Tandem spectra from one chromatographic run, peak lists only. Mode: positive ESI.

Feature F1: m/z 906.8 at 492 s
<productMz>227.0 159.0 362.9 430.9 596.0 810.9 703.7 322.8 357.2 865.6 110.8 228.0 301.1 396.1 433.8 165.6 498.9 414.3 451.2 387.2 281.1 313.2</productMz>
<int>1.00 0.38 0.16 0.15 0.12 0.12 0.11 0.11 0.11 0.11 0.11 0.11 0.11 0.10 0.10 0.10 0.10 0.10 0.10 0.09 0.09 0.09</int>

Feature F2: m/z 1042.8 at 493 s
<productMz>226.9 362.9 503.6 430.9 339.9 287.1 444.2 157.0 363.0 759.3 159.0 160.0 301.2 570.8 858.0 107.0 134.1 162.0 217.1 364.9 571.9 766.2</productMz>
<int>1.00 0.91 0.35 0.34 0.32 0.31 0.31 0.30 0.29 0.27 0.27 0.27 0.27 0.27 0.27 0.26 0.26 0.26 0.26 0.26 0.26 0.26</int>

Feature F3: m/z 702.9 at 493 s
<productMz>227.0 159.0 430.9 228.0 148.2 699.6 660.5 178.0 214.1 284.9 207.1 364.9 68.3 362.9 229.0 592.8 669.9 156.9 487.7 227.0 518.4 700.4</productMz>
<int>1.00 0.55 0.19 0.17 0.13 0.13 0.12 0.12 0.11 0.11 0.11 0.11 0.10 0.10 0.10 0.10 0.10 0.10 0.10 0.09 0.09 0.09</int>

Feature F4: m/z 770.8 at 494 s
<productMz>227.0 159.0 362.9 399.2 110.4 149.1 770.8 294.9 85.1 135.0 461.4 770.7 110.2 298.1 655.5 383.0 91.0 745.8 50.2 710.6 388.4 449.3</productMz>
<int>1.00 0.42 0.27 0.13 0.13 0.12 0.12 0.11 0.11 0.11 0.11 0.10 0.10 0.10 0.10 0.10 0.10 0.10 0.09 0.09 0.09 0.09</int>

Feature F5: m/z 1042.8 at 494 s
<productMz>227.0 430.9 362.9 159.0 498.9 139.4 837.6 443.3 826.6 135.0 231.0 583.9 352.5 514.8 242.9 269.0 365.2 796.7 315.9 848.4 981.5 375.3</productMz>
<int>1.00 0.79 0.79 0.53 0.48 0.39 0.36 0.35 0.34 0.33 0.33 0.32 0.30 0.28 0.28 0.28 0.28 0.28 0.27 0.27 0.27 0.26</int>

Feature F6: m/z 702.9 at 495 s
<productMz>227.0 159.0 362.9 294.9 387.3 677.8 362.9 597.4 700.6 90.5 361.2 133.6 702.5 199.3 699.7 442.8 471.3 227.0 470.3 301.2 216.9 228.0</productMz>
<int>1.00 0.59 0.18 0.16 0.13 0.12 0.12 0.12 0.12 0.11 0.11 0.11 0.11 0.11 0.11 0.10 0.10 0.10 0.10 0.10 0.10 0.10</int>

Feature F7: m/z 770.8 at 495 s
<productMz>227.0 159.0 228.0 362.9 153.4 237.1 256.1 139.8 401.9 284.9 430.9 434.9 695.4 247.1 653.1 371.2 52.0 209.1 546.4 768.6 339.1 224.9</productMz>
<int>1.00 0.46 0.25 0.21 0.18 0.18 0.17 0.17 0.15 0.15 0.15 0.15 0.15 0.15 0.15 0.14 0.14 0.14 0.14 0.14 0.14 0.13</int>

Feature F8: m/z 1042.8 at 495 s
<productMz>226.9 159.0 430.9 362.9 498.9 379.2 592.9 634.9 372.2 586.9 226.5 427.8 867.6 633.8 754.7 331.1 366.9 135.0 292.9 383.2 112.7 261.1</productMz>
<int>1.00 0.63 0.52 0.43 0.32 0.30 0.27 0.27 0.26 0.26 0.25 0.24 0.23 0.23 0.23 0.22 0.22 0.22 0.22 0.22 0.21 0.21</int>

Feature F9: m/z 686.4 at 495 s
<productMz>683.5 162.9 686.4 626.6 683.7 683.6 298.9 226.9 533.4 684.6 163.1 527.3 373.2 502.8 504.3 301.2 539.2 159.0 230.9 330.9 683.9 656.5</productMz>
<int>1.00 0.79 0.79 0.72 0.70 0.69 0.68 0.58 0.56 0.56 0.51 0.50 0.49 0.49 0.49 0.48 0.47 0.45 0.45 0.45 0.45 0.44</int>

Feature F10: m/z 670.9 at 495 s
<productMz>670.5 159.0 226.9 641.7 399.2 275.1 357.3 593.8 418.3 528.5 554.8 228.0 311.3 647.8 375.3 653.4 333.1 420.8 146.5 435.2 670.9 121.1</productMz>
<int>1.00 0.86 0.76 0.69 0.68 0.56 0.55 0.54 0.53 0.53 0.52 0.49 0.48 0.48 0.47 0.47 0.46 0.46 0.45 0.45 0.45 0.44</int>

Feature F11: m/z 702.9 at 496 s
<productMz>227.0 159.0 362.9 702.6 448.8 699.6 135.0 604.9 403.3 97.6 431.9 313.1 91.0 236.1 430.9 181.1 85.3 111.5 644.5 700.0 171.0 367.9</productMz>
<int>1.00 0.47 0.15 0.15 0.14 0.13 0.13 0.13 0.12 0.12 0.12 0.12 0.12 0.12 0.12 0.11 0.11 0.11 0.11 0.11 0.11 0.11</int>

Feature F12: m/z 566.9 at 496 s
<productMz>227.0 159.0 63.8 266.3 310.3 545.4 235.1 76.6 135.2 562.4 160.0 313.1 476.4 178.9 301.2 373.2 91.0 126.8 491.1 90.7 535.3 537.3</productMz>
<int>1.00 0.70 0.23 0.21 0.20 0.20 0.20 0.19 0.19 0.19 0.19 0.19 0.19 0.18 0.18 0.18 0.17 0.16 0.16 0.16 0.16 0.16</int>

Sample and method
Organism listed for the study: Actinomyces
Instrument: maXis
Title: ICBG Stuffs Upload
Tags: proteomics
Accession: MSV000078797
